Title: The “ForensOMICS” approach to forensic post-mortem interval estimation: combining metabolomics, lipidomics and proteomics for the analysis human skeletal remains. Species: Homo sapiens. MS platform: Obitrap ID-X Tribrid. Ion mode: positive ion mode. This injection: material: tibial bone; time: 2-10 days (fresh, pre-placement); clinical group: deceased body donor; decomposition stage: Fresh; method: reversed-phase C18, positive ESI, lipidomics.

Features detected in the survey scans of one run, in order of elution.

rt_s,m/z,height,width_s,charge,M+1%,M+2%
774,823.0736,1.0e6,7,-,-,-
774,797.9992,9.2e5,10,2,67,-
774,917.8290,8.4e5,6,-,-,-
774,931.6340,8.3e5,10,2,115,-
774,577.5198,2.7e6,5,1,42,-
774,820.0121,8.7e5,9,-,-,-
775,1168.8500,3.0e6,13,-,-,-
775,824.7700,2.9e6,8,1,62,-
775,603.5354,2.0e6,5,1,42,-
775,923.6381,1.9e6,13,-,-,-
775,1184.8454,1.9e6,8,-,-,-
775,954.1525,8.4e5,6,-,-,-
775,888.1111,1.4e6,9,-,-,-
775,950.7457,8.4e5,7,-,-,-
776,848.7704,2.0e6,2,1,54,-
776,989.6780,9.9e5,6,2,90,-
777,775.4850,1.6e6,7,-,-,-
777,844.5870,1.2e6,4,-,-,-
777,731.9608,1.2e6,16,-,-,-
777,753.9727,1.2e6,9,-,-,-
777,801.0606,9.0e5,3,-,-,-
777,749.5401,7.6e5,10,-,-,-
777,863.5381,6.7e5,10,-,-,-
777,885.5496,6.7e5,4,-,-,-
777,924.1391,2.0e6,11,-,-,-
777,1096.7923,1.8e6,8,-,-,-
777,819.5098,9.8e5,8,-,-,-
777,1170.8553,7.7e5,8,-,-,-
777,1082.8022,7.1e5,7,-,-,-
778,968.1667,9.2e5,20,-,-,-
778,897.7310,9.1e5,12,-,-,-
778,1126.8280,7.6e5,9,-,-,-
778,910.6242,6.5e5,4,-,-,-
780,874.7853,2.4e6,2,-,-,-
780,848.7696,2.2e6,3,-,-,-
780,822.7548,6.6e5,4,-,-,-
783,869.7562,1.4e6,11,1,69,-
784,874.7848,1.5e6,7,-,-,-
784,838.7847,6.4e5,6,1,72,-
785,680.8068,8.5e5,6,-,-,-
787,944.8629,6.9e5,7,1,77,-
787,921.7876,6.8e5,7,1,72,-
788,916.8319,3.0e6,6,1,65,-
788,848.7687,1.3e6,2,-,-,-
788,862.7845,7.4e5,6,1,81,-
788,895.7717,3.2e6,9,1,58,-
788,866.8081,1.5e6,11,-,-,-
788,583.7447,1.0e6,4,-,-,-
788,582.3719,7.9e5,6,-,-,-
791,834.7904,1.5e6,6,1,59,-
791,808.7750,1.0e6,6,1,75,-
791,860.8054,9.6e5,6,1,46,-
791,703.5376,7.7e5,7,-,-,-
791,834.6141,7.5e5,3,-,-,-
796,493.9857,7.3e5,11,3,47,-
796,577.3670,7.2e5,10,-,-,-
796,863.5361,7.1e5,2,-,-,-
796,651.7903,7.1e5,11,-,-,-
796,642.1119,6.8e5,12,-,-,-
798,656.4536,6.6e5,16,-,-,-
799,958.8788,1.5e6,7,1,72,-
800,935.8033,1.6e6,7,1,63,38
801,876.8003,1.2e6,4,-,-,-
801,926.7647,6.5e5,8,1,41,-
802,946.8777,7.0e5,5,1,89,-
803,852.8006,1.2e6,6,1,47,-
803,925.7614,1.1e6,6,-,-,-
806,902.8159,3.4e6,3,1,81,-
806,1096.7920,2.2e6,7,-,-,-
806,850.7840,2.1e6,3,-,-,-
806,874.7849,2.0e6,3,1,50,-
806,848.7690,1.3e6,2,1,75,-
806,584.4735,9.7e5,8,-,-,-
806,625.7292,7.2e5,6,-,-,-
810,524.3747,1.7e6,12,-,-,-
810,637.1147,1.5e6,4,-,-,-
810,967.6640,8.7e5,3,-,-,-
810,602.9442,8.2e5,4,-,-,-
817,892.8321,1.2e6,8,1,49,-
817,989.6771,8.1e5,4,-,-,-
817,862.8214,1.1e6,6,1,73,-
820,836.8057,7.6e5,6,1,79,-
822,820.0121,7.1e5,16,-,-,-
824,495.0241,8.2e5,4,-,-,-
825,666.4667,9.6e5,4,-,-,-
828,932.8633,1.6e6,6,1,67,-
831,934.8757,1.2e6,6,1,63,-
831,911.8029,1.1e6,5,1,60,-
835,493.9856,8.0e5,8,-,-,-
835,797.9994,7.3e5,7,-,-,-
837,596.3781,8.0e5,8,-,-,-
837,820.0122,6.7e5,9,-,-,-
838,910.1243,1.0e6,3,-,-,-
840,876.7995,1.5e6,3,-,-,-
840,874.7849,1.3e6,3,-,-,-
840,554.3936,9.5e5,8,-,-,-
846,598.4196,8.0e5,4,-,-,-
847,766.6552,1.4e6,3,-,-,-
847,601.4698,6.6e5,5,-,-,-
851,848.7687,1.2e6,2,-,-,-
852,876.7993,2.1e6,2,1,69,-
853,1096.7917,2.0e6,3,-,-,-
853,1141.8214,1.3e6,4,1,30,-
853,866.5989,1.1e6,5,-,-,-
853,1185.8472,1.0e6,3,1,41,-
853,578.7473,7.8e5,2,-,-,-
853,627.7711,7.5e5,7,-,-,-
853,702.5002,6.8e5,3,-,-,-
854,876.7998,1.4e6,2,-,-,-
858,874.7851,2.9e6,3,-,-,-
858,848.7695,2.5e6,4,-,-,-
858,1184.8436,1.5e6,11,-,-,-
858,967.6645,8.7e5,2,-,-,-
858,909.6225,8.4e5,13,-,-,-
858,705.5136,7.1e5,5,-,-,-
858,728.5004,6.5e5,3,-,-,-
865,779.0489,9.0e5,6,-,-,-
868,695.8162,6.8e5,8,-,-,-
868,874.7845,3.6e6,2,1,60,-
868,848.7684,2.7e6,4,1,64,-
868,907.7730,1.0e6,4,-,-,-
868,683.5003,8.0e5,4,-,-,-
872,876.7997,2.5e6,2,1,60,24
883,876.7998,1.7e6,3,-,-,-
883,902.8165,9.8e5,3,-,-,-
890,578.7468,7.3e5,4,-,-,-
890,671.4626,6.7e5,6,-,-,-
890,627.7709,9.2e5,3,-,-,-
890,691.9687,6.5e5,4,-,-,-
891,881.7565,1.6e6,4,1,53,-
891,846.7536,1.3e6,4,-,-,-
891,890.7788,1.2e6,3,1,70,-
891,900.8008,1.7e6,5,-,-,-
898,744.5832,3.6e6,2,-,-,-
898,945.6510,3.5e6,2,2,65,-
898,965.7178,3.1e6,2,-,-,-
898,1009.7429,3.1e6,2,-,-,-
898,746.5623,3.1e6,2,-,-,-
898,571.4605,2.8e6,2,-,-,-
898,887.6094,2.7e6,2,2,96,-
898,656.5309,2.6e6,2,1,36,-
898,700.5569,2.5e6,2,1,53,-
898,640.5356,2.5e6,2,1,39,-
898,921.6903,2.4e6,2,-,-,-
898,790.5883,2.4e6,2,-,-,-
898,833.6381,2.2e6,2,-,-,-
898,732.5474,2.1e6,2,-,-,-
898,584.4737,2.1e6,2,-,-,-
898,866.5993,2.1e6,2,-,-,-
898,596.5094,1.8e6,2,-,-,-
898,612.5047,1.7e6,2,-,-,-
898,729.5916,1.7e6,2,-,-,-
898,793.5653,1.6e6,2,-,-,-
898,776.5717,1.6e6,3,-,-,-
898,994.7515,1.6e6,2,-,-,-
898,834.6136,1.5e6,2,-,-,-
898,954.1496,1.5e6,3,-,-,-
898,688.4360,1.5e6,3,-,-,-
898,552.4836,1.4e6,2,-,-,-
898,564.3589,1.3e6,2,-,-,-
898,683.5002,1.3e6,2,-,-,-
898,568.4783,1.3e6,2,-,-,-
898,716.5516,1.1e6,4,-,-,-
898,523.6702,1.1e6,2,-,-,-
898,628.4631,1.0e6,2,-,-,-
898,925.1426,1.0e6,3,-,-,-
898,886.0504,9.7e5,2,-,-,-
898,672.4899,9.6e5,4,-,-,-
898,968.6676,9.6e5,6,-,-,-
898,776.4873,9.0e5,3,-,-,-
898,818.6474,8.3e5,2,-,-,-
